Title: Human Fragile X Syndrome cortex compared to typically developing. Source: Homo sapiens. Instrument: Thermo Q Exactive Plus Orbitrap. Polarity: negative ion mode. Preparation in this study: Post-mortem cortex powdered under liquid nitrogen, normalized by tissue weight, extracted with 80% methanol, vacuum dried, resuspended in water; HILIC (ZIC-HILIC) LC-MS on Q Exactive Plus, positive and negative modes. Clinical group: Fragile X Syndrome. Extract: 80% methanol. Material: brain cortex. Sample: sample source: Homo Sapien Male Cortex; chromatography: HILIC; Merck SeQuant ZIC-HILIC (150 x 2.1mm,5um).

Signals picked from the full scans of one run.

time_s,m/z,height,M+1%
518,476.065,4.3e4,-
518,352.078,3.3e4,-
520,148.049,2.1e5,-
520,148.043,5.1e4,-
521,174.021,1.9e5,-
521,74.023,1.8e5,-
521,321.037,1.4e5,7
521,152.534,8.0e4,-
521,309.076,5.5e4,-
521,299.056,4.7e4,-
521,220.178,3.8e4,-
521,300.120,3.7e4,-
521,145.987,3.7e4,-
521,516.158,3.4e4,-
522,129.091,1.7e5,-
522,174.009,1.5e5,-
522,174.004,1.1e5,-
522,77.968,7.6e4,-
522,522.132,7.5e4,-
522,130.035,4.4e4,-
523,272.089,1.9e5,12
524,71.012,2.8e5,-
524,328.059,1.1e5,-
524,96.008,6.6e4,-
524,146.102,6.5e4,-
524,107.049,6.5e4,-
524,288.066,5.5e4,-
524,250.093,3.6e4,-
524,312.938,3.4e4,-
524,362.050,3.3e4,-
524,556.165,3.1e4,17
525,89.042,3.2e5,-
525,308.072,2.9e5,-
525,521.133,2.0e5,-
525,627.123,1.1e5,-
525,295.093,7.6e4,-
525,236.030,7.3e4,-
525,329.112,7.3e4,-
525,313.058,6.7e4,-
525,276.109,3.9e4,-
525,567.111,3.2e4,-
525,318.022,3.2e4,-
527,132.054,1.5e5,-
527,240.045,7.0e4,-
527,130.002,5.6e4,-
527,345.142,5.6e4,-
527,223.028,5.3e4,-
527,220.178,5.2e4,-
527,257.176,4.1e4,-
527,228.064,3.9e4,-
527,543.115,5.4e4,24
528,351.051,1.9e5,-
528,70.028,1.7e5,-
528,134.046,1.5e5,-
528,677.096,1.2e5,-
528,131.047,1.1e5,-
528,126.030,1.1e5,-
528,135.029,8.4e4,-
528,383.084,6.5e4,-
528,489.143,4.4e4,-
528,529.119,3.9e4,-
529,115.022,3.0e5,-
529,87.007,2.0e5,-
529,145.050,2.0e5,-
529,147.042,2.0e5,-
529,122.984,1.5e5,-
529,140.011,1.3e5,-
529,429.105,1.2e5,-
529,152.995,9.7e4,-
529,291.029,8.2e4,-
529,357.107,7.5e4,-
529,313.559,3.9e4,-
529,254.221,3.6e4,-
530,315.081,1.4e5,11
531,397.115,1.2e5,12
531,72.008,7.9e4,-
531,152.011,6.9e4,-
531,91.039,6.3e4,-
531,315.069,5.4e4,-
531,389.097,5.4e4,9
531,74.992,4.8e4,-
531,331.046,3.8e4,-
532,174.060,3.0e5,-
532,96.992,2.3e5,-
532,572.163,1.1e5,36
532,343.064,1.1e5,-
532,411.067,3.1e4,-
533,244.141,5.6e4,8
534,343.076,2.5e5,-
534,177.047,2.4e5,-
534,558.065,2.4e5,-
534,110.984,1.7e5,-
534,113.043,1.4e5,-
534,130.054,1.3e5,-
534,337.543,1.1e5,39
534,95.960,1.1e5,-
534,612.171,7.9e4,-
534,145.987,7.7e4,-
534,566.107,5.6e4,-
534,371.059,5.0e4,-
534,412.082,4.6e4,-
534,388.173,3.6e4,-
535,157.033,2.5e5,-
535,146.051,2.4e5,-
535,451.087,1.3e5,-
535,372.074,1.1e5,-
535,147.051,8.2e4,-
535,154.086,7.9e4,-
535,222.044,6.0e4,-
535,480.184,4.8e4,-
535,678.098,4.7e4,10
535,586.115,4.6e4,-
535,270.216,4.5e4,-
535,386.062,4.4e4,-
535,316.115,4.2e4,-
535,274.152,3.9e4,-
535,554.139,3.3e4,-
535,559.068,5.1e4,-
537,411.079,2.7e5,-
537,90.026,2.7e5,-
537,146.102,6.9e4,-
537,532.155,6.0e4,-
537,427.053,5.7e4,-
537,228.064,4.5e4,-
537,229.998,4.4e4,-
537,369.043,4.2e4,-
537,562.084,3.5e4,-
537,634.153,3.9e4,-
538,247.039,2.3e5,-
538,186.025,1.3e5,-
538,97.149,8.7e4,-
538,283.105,6.6e4,-
538,343.091,6.4e4,-
538,235.170,5.7e4,-
538,241.120,3.5e4,-
538,311.223,3.3e4,-
538,343.125,3.2e4,-
538,425.137,3.0e4,-
539,304.115,1.2e5,-
539,183.040,8.7e4,-
539,387.045,6.9e4,-
539,148.043,5.9e4,-
539,220.178,4.1e4,-
539,444.069,3.4e4,-
539,359.050,3.1e4,-
541,454.171,1.3e5,-
541,90.008,1.2e5,-
541,216.135,1.0e5,-
541,240.112,8.4e4,-
541,74.992,6.7e4,-
541,278.088,6.1e4,-
541,230.015,3.9e4,-
541,546.107,3.8e4,-
541,336.999,2.9e4,-
542,346.055,6.1e4,-
542,243.027,5.7e4,-
542,105.045,5.6e4,-
542,335.003,4.7e4,-
542,327.309,4.5e4,-
542,344.079,4.0e4,-
542,568.103,3.4e4,-
544,186.040,1.8e5,-
544,334.126,1.5e5,15
544,130.040,1.1e5,-
544,171.066,1.0e5,-
544,174.087,6.3e4,-
544,662.149,6.1e4,24
544,131.070,4.1e4,-
544,393.040,3.8e4,20
544,323.092,3.7e4,-
544,345.035,3.3e4,-
544,373.075,3.1e4,-
544,126.091,3.0e4,-
544,393.053,5.9e4,-
545,131.081,1.9e5,-
545,173.967,1.7e5,-
545,267.072,8.9e4,-
545,246.146,8.8e4,-
545,85.028,8.5e4,-
545,174.071,7.5e4,-
545,272.054,5.3e4,-
545,96.008,5.3e4,-
545,122.032,3.9e4,-
545,408.150,3.9e4,-
545,479.238,3.4e4,18
545,436.145,9.5e4,18
545,368.036,3.6e4,-
545,470.068,3.2e4,-
546,487.100,2.3e5,-
546,301.065,1.5e5,12
546,174.022,1.3e5,-
546,134.033,1.3e5,-
546,301.053,9.4e4,-
546,91.027,5.5e4,-
546,367.045,3.2e4,-
548,133.051,7.7e4,-
548,91.029,7.5e4,-
548,121.051,6.5e4,-
548,225.089,2.9e4,-
549,428.027,2.5e5,14
